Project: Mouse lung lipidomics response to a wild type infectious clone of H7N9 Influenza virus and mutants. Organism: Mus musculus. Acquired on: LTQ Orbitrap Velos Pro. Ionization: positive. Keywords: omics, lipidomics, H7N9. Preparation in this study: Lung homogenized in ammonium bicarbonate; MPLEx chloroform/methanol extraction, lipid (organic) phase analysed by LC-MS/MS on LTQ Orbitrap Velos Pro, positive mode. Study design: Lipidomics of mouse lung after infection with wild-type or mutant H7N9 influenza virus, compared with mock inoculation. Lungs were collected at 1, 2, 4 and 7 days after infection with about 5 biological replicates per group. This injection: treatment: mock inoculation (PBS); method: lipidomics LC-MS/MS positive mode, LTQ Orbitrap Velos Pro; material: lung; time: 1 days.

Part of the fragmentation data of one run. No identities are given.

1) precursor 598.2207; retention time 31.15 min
| m/z | Int. [%] |
| :--- | :--- |
| 371.0188 | 14 |
| 372.0813 | 8 |
| 373.0643 | 31 |
| 505.1609 | 6 |
| 520.4938 | 17 |
| 521.1185 | 100 |
| 521.7672 | 4 |

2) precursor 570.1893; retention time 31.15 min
| m/z | Int. [%] |
| :--- | :--- |
| 371.2618 | 13 |
| 372.3435 | 8 |
| 373.1880 | 28 |
| 507.4006 | 8 |
| 520.2343 | 6 |
| 521.1501 | 100 |
| 525.3328 | 6 |
| 552.4796 | 11 |
| 553.4988 | 9 |

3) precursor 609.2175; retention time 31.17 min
| m/z | Int. [%] |
| :--- | :--- |
| 355.1323 | 12 |
| 415.2458 | 15 |
| 479.3528 | 14 |
| 511.5005 | 14 |
| 515.3993 | 9 |
| 528.5510 | 12 |
| 545.5613 | 13 |
| 549.5181 | 20 |
| 550.7403 | 16 |
| 551.4658 | 26 |
| 563.6996 | 15 |
| 564.4701 | 21 |
| 591.3706 | 100 |
| 592.4805 | 17 |

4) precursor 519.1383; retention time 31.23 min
| m/z | Int. [%] |
| :--- | :--- |
| 147.0670 | 4 |
| 149.0448 | 60 |
| 167.0552 | 15 |
| 221.0848 | 10 |
| 223.0626 | 6 |
| 225.0426 | 7 |
| 239.0941 | 6 |
| 281.0511 | 79 |
| 299.0614 | 100 |
| 326.9622 | 8 |
| 341.0176 | 8 |
| 344.9765 | 32 |
| 359.0266 | 13 |
| 415.0373 | 17 |

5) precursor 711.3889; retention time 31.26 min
| m/z | Int. [%] |
| :--- | :--- |
| 526.5950 | 6 |
| 581.4740 | 5 |
| 590.2588 | 4 |
| 613.5712 | 15 |
| 623.4633 | 6 |
| 637.7127 | 5 |
| 648.5922 | 5 |
| 653.3665 | 100 |
| 654.5438 | 4 |
| 655.5710 | 5 |
| 666.5765 | 9 |
| 693.5710 | 23 |
| 694.6450 | 5 |

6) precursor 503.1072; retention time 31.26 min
| m/z | Int. [%] |
| :--- | :--- |
| 147.0656 | 9 |
| 149.0449 | 100 |
| 167.0553 | 19 |
| 221.0841 | 20 |
| 239.0947 | 9 |
| 281.0512 | 61 |
| 299.0618 | 72 |
| 326.9658 | 14 |
| 341.0180 | 13 |
| 344.9762 | 44 |
| 359.0284 | 18 |
| 415.0366 | 38 |

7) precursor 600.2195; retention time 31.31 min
| m/z | Int. [%] |
| :--- | :--- |
| 373.0591 | 16 |
| 374.0765 | 9 |
| 375.0624 | 19 |
| 507.1888 | 6 |
| 522.2541 | 11 |
| 523.1358 | 100 |

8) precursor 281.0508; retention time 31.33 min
| m/z | Int. [%] |
| :--- | :--- |
| 105.1374 | 5 |
| 193.1387 | 4 |
| 207.0725 | 5 |
| 221.1855 | 9 |
| 223.0399 | 9 |
| 235.1512 | 6 |
| 239.0115 | 7 |
| 245.2694 | 20 |
| 253.2599 | 6 |
| 263.2231 | 100 |
| 264.1684 | 6 |

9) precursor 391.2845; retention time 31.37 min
| m/z | Int. [%] |
| :--- | :--- |
| 113.0731 | 32 |
| 148.9434 | 100 |
| 166.9835 | 19 |
| 261.0255 | 27 |
| 279.0874 | 94 |
| 373.2614 | 4 |

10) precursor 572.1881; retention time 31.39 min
| m/z | Int. [%] |
| :--- | :--- |
| 373.1608 | 19 |
| 374.1595 | 9 |
| 375.1470 | 18 |
| 409.4666 | 4 |
| 491.4026 | 5 |
| 509.4271 | 10 |
| 523.1617 | 100 |
| 527.4617 | 7 |
| 528.5646 | 6 |
| 554.2880 | 20 |
| 555.3483 | 14 |

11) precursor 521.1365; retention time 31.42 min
| m/z | Int. [%] |
| :--- | :--- |
| 281.0340 | 24 |
| 282.0445 | 13 |
| 283.0138 | 31 |
| 502.4256 | 6 |
| 503.4568 | 8 |
| 505.0931 | 100 |

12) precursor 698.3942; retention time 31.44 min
| m/z | Int. [%] |
| :--- | :--- |
| 295.2052 | 16 |
| 335.3675 | 20 |
| 373.2040 | 16 |
| 535.4818 | 16 |
| 556.6471 | 15 |
| 557.5174 | 64 |
| 574.6545 | 40 |
| 582.7090 | 22 |
| 600.6656 | 65 |
| 635.6496 | 30 |
| 653.4418 | 100 |
| 662.4307 | 23 |
| 680.5798 | 82 |
| 681.6641 | 29 |
